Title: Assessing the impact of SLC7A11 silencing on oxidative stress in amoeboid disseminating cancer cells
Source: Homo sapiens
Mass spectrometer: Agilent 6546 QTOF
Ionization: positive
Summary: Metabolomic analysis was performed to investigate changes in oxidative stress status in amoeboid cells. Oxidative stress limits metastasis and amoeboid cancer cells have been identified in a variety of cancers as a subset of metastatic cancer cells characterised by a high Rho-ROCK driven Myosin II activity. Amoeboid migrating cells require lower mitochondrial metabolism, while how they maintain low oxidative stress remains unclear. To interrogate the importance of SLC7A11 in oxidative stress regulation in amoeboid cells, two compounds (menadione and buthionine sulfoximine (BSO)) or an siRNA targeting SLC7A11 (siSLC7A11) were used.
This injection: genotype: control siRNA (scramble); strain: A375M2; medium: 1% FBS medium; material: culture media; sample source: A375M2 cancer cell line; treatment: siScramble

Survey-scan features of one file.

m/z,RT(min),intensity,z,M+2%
218.888,0.59,8.9e3,-,-
118.946,0.59,8.7e3,-,-
116.940,0.61,3.4e4,-,-
218.909,0.63,6.3e3,-,-
196.916,0.66,1.4e4,-,-
434.842,0.66,1.2e4,-,-
394.849,0.66,6.3e3,-,-
239.965,0.68,1.2e4,-,-
410.815,0.68,8.9e3,-,-
626.769,0.68,7.6e3,-,-
574.839,0.68,7.0e3,-,-
428.826,0.69,2.8e4,-,-
200.937,0.71,6.2e3,-,-
200.928,0.73,1.5e4,-,-
604.789,0.73,1.1e4,-,-
412.859,0.74,3.1e4,-,-
302.890,0.74,1.0e4,-,-
396.827,0.74,7.5e3,-,-
246.933,0.76,3.0e4,-,-
414.838,0.76,2.1e4,-,-
198.917,0.78,9.8e3,-,-
278.905,0.78,9.6e3,1,-
420.854,0.78,9.6e3,-,-
610.804,0.78,9.5e3,-,-
314.877,0.78,7.7e3,-,-
612.781,0.79,7.2e3,-,-
218.938,0.81,3.1e4,-,-
398.872,0.81,2.1e4,-,-
202.923,0.81,1.0e4,-,-
207.923,0.81,9.6e3,-,-
402.858,0.81,6.3e3,-,-
590.800,0.83,1.8e4,1,10
786.765,0.83,8.0e3,-,-
228.922,0.83,7.7e3,-,-
427.825,0.83,7.6e3,-,-
619.753,0.84,6.4e3,-,-
574.833,0.86,1.4e4,-,-
121.050,0.88,3.1e4,-,-
126.054,0.88,1.4e4,-,-
766.763,0.88,1.2e4,-,-
358.880,0.88,1.0e4,-,-
942.727,0.88,8.4e3,-,-
750.796,0.89,9.7e3,-,-
531.404,0.89,8.5e3,-,-
1138.698,0.91,6.2e3,-,-
1138.689,0.93,6.3e3,-,-
252.143,0.94,1.6e4,-,-
728.817,0.96,2.1e4,1,-
926.758,0.96,9.0e3,-,-
1118.689,0.96,8.4e3,-,-
552.854,0.98,5.0e4,1,5
198.961,0.99,1.6e4,-,-
405.844,0.99,1.5e4,-,-
933.731,0.99,7.2e3,-,-
581.806,1.01,2.6e4,1,-
904.780,1.01,1.5e4,-,-
1278.686,1.01,6.5e3,-,-
1080.742,1.03,1.8e4,-,-
1109.694,1.03,8.6e3,-,-
1102.721,1.03,7.9e3,-,-
704.858,1.04,1.4e4,-,-
114.090,1.04,7.1e3,-,-
902.800,1.06,2.8e4,1,16
1056.783,1.06,1.1e4,1,-
926.760,1.06,6.8e3,-,-
528.896,1.08,2.8e4,1,7
1270.692,1.08,1.2e4,1,19
1232.744,1.08,6.2e3,-,-
726.838,1.09,3.4e4,-,-
1254.727,1.09,1.7e4,1,12
880.821,1.09,1.3e4,1,-
110.939,1.09,9.3e3,-,-
112.954,1.09,6.5e3,-,-
742.805,1.11,4.1e4,-,-
1430.689,1.11,1.2e4,1,-
757.769,1.11,8.8e3,-,-
918.768,1.13,2.7e4,-,-
1094.730,1.13,2.5e4,-,-
140.957,1.13,7.9e3,-,-
1078.763,1.14,2.6e4,1,-
1308.639,1.14,7.3e3,-,-
1132.677,1.19,9.0e3,-,-
160.964,1.19,8.1e3,-,-
923.006,1.19,7.6e3,-,-
1468.635,1.21,1.2e4,-,-
198.961,1.23,2.1e4,-,-
1100.743,1.23,1.7e4,-,-
376.901,1.23,1.4e4,-,-
1276.706,1.24,1.4e4,-,-
214.926,1.24,1.1e4,-,-
551.867,1.24,6.8e3,-,-
1452.668,1.26,9.4e3,-,-
1292.672,1.29,1.8e4,-,-
1298.686,1.36,7.5e3,1,-
1490.613,1.39,6.8e3,-,-
1116.709,1.41,2.0e4,-,-
376.901,1.41,1.3e4,-,-
922.004,1.43,2.9e4,-,-
572.857,1.43,2.1e4,-,-
748.819,1.44,1.7e4,-,-
